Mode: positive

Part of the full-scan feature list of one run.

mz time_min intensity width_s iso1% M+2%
637.634 15.75 7.1e1 7 - -
583.493 15.75 5.9e1 4 - -
533.356 15.75 5.4e1 5 - -
655.569 15.75 5.3e1 5 - -
591.395 15.75 4.6e1 3 - -
556.579 15.75 4.3e1 5 - -
480.434 15.75 1.3e2 4 - -
466.420 15.75 1.2e2 7 - -
443.328 15.75 8.6e1 4 - -
527.525 15.75 6.3e1 3 - -
553.446 15.75 6.3e1 4 - -
672.637 15.75 5.3e1 4 - -
217.104 15.75 4.3e1 12 - -
545.469 15.76 1.1e2 13 - -
481.439 15.76 9.7e1 5 - -
484.475 15.76 9.3e1 5 - -
448.375 15.76 7.9e1 6 - -
446.344 15.76 6.8e1 4 - -
698.617 15.76 6.5e1 5 - -
740.634 15.76 4.8e1 5 - -
375.263 15.76 4.7e1 6 - -
570.596 15.76 4.1e1 9 - -
542.442 15.77 1.3e2 7 - -
439.381 15.77 1.1e2 5 - -
591.557 15.77 1.0e2 8 - -
557.454 15.77 9.7e1 11 - -
555.553 15.77 6.5e1 4 - -
394.343 15.77 4.6e1 6 - -
645.494 15.77 4.5e1 5 - -
678.691 15.77 4.5e1 5 - -
664.458 15.77 4.5e1 5 - -
458.459 15.77 4.1e1 11 - -
485.488 15.77 3.7e1 4 - -
453.781 15.77 3.6e1 7 - -
389.284 15.77 3.4e1 5 - -
615.506 15.78 1.2e2 5 - -
530.452 15.78 1.1e2 16 - -
515.411 15.78 1.0e2 4 - -
436.373 15.78 9.5e1 5 - -
625.510 15.78 8.2e1 6 - -
313.235 15.78 6.1e1 6 - -
408.357 15.78 6.1e1 3 - -
633.601 15.78 6.0e1 3 - -
700.530 15.78 5.8e1 4 - -
486.499 15.78 5.2e1 8 - -
674.491 15.78 4.9e1 2 - -
760.566 15.78 4.5e1 7 - -
472.479 15.78 4.2e1 10 - -
403.295 15.78 3.8e1 4 - -
101.008 15.78 3.5e1 7 - -
532.467 15.79 1.3e2 3 - -
626.546 15.79 9.0e1 6 - -
601.519 15.79 9.0e1 5 - -
589.534 15.79 8.5e1 6 - -
644.605 15.79 7.3e1 5 - -
664.665 15.79 7.1e1 5 - -
649.627 15.79 5.8e1 14 - -
354.285 15.79 4.9e1 3 - -
645.597 15.79 4.6e1 5 - -
702.675 15.79 3.5e1 4 - -
533.472 15.80 1.3e2 25 - -
516.434 15.80 9.7e1 18 - -
499.388 15.80 9.1e1 5 - -
690.669 15.80 6.1e1 4 - -
412.363 15.80 5.7e1 5 - -
747.553 15.80 4.5e1 8 - -
499.504 15.80 4.5e1 4 - -
322.292 15.80 3.6e1 5 - -
704.695 15.80 3.5e1 4 - -
509.467 15.80 1.4e2 33 - -
658.506 15.80 1.3e2 18 - -
599.493 15.80 1.0e2 6 - -
630.574 15.80 8.8e1 3 - -
243.884 15.80 8.3e1 6 - -
637.624 15.80 6.9e1 8 - -
500.410 15.80 6.7e1 6 - -
514.521 15.80 6.6e1 14 - -
284.905 15.80 5.5e1 4 - -
145.956 15.80 5.2e1 12 - -
481.327 15.80 3.5e1 7 - -
588.539 15.81 1.5e2 8 - -
485.380 15.81 1.3e2 26 - -
558.482 15.81 1.1e2 8 - -
559.482 15.81 1.1e2 20 - -
419.328 15.81 9.7e1 14 - -
462.390 15.81 8.9e1 9 - -
611.620 15.81 6.3e1 7 - -
513.518 15.81 5.4e1 7 - -
383.333 15.81 5.1e1 9 - -
795.564 15.81 4.9e1 7 - -
367.311 15.81 4.7e1 7 - -
652.548 15.81 4.3e1 9 - -
608.591 15.82 1.4e2 5 - -
571.463 15.82 1.3e2 6 - -
568.566 15.82 1.3e2 19 - -
569.445 15.82 9.4e1 3 - -
467.424 15.82 8.7e1 5 - -
377.288 15.82 7.1e1 3 - -
714.577 15.82 7.0e1 6 - -
514.424 15.82 6.3e1 8 - -
